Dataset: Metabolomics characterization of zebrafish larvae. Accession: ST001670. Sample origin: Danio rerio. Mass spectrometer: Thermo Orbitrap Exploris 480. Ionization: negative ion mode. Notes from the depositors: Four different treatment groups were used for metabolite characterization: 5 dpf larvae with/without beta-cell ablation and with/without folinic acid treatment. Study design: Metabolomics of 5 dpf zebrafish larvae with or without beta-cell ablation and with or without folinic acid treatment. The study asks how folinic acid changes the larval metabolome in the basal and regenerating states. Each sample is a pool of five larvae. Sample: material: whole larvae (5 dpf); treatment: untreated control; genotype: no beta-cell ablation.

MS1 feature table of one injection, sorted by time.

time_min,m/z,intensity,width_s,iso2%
6.60,355.162,1.9e5,5,-
6.60,300.135,1.4e5,14,-
6.60,233.093,1.1e5,6,-
6.60,242.991,7.8e4,7,-
6.61,210.088,3.3e5,8,-
6.61,152.124,1.3e5,8,-
6.61,304.034,1.3e5,6,-
6.62,88.004,4.6e5,15,-
6.62,139.026,3.7e5,12,-
6.62,357.082,1.3e5,9,-
6.62,183.029,1.1e5,10,-
6.64,273.109,4.3e5,6,-
6.64,358.119,1.0e5,6,-
6.64,204.080,8.0e4,6,-
6.64,143.035,7.9e4,17,-
6.64,294.038,6.8e4,9,-
6.65,819.384,3.1e5,5,-
6.65,299.071,1.7e5,7,-
6.65,344.040,1.4e5,9,-
6.65,828.727,9.0e4,4,-
6.65,285.086,7.2e4,6,-
6.65,251.082,6.2e4,22,-
6.66,112.986,3.3e5,31,-
6.66,822.712,1.1e5,5,-
6.66,103.042,9.1e4,6,-
6.66,144.923,5.9e4,17,-
6.67,810.040,1.8e5,6,-
6.67,271.070,1.1e5,7,-
6.67,167.002,6.9e4,7,-
6.68,473.165,4.9e5,5,-
6.68,415.123,3.7e5,7,-
6.68,237.076,2.2e5,7,-
6.68,272.056,1.8e5,8,-
6.68,290.020,1.4e5,7,-
6.68,419.118,1.3e5,6,-
6.68,154.026,1.1e5,7,-
6.68,495.147,1.1e5,7,-
6.68,171.030,1.1e5,15,-
6.68,304.066,1.0e5,8,-
6.68,462.151,8.0e4,7,-
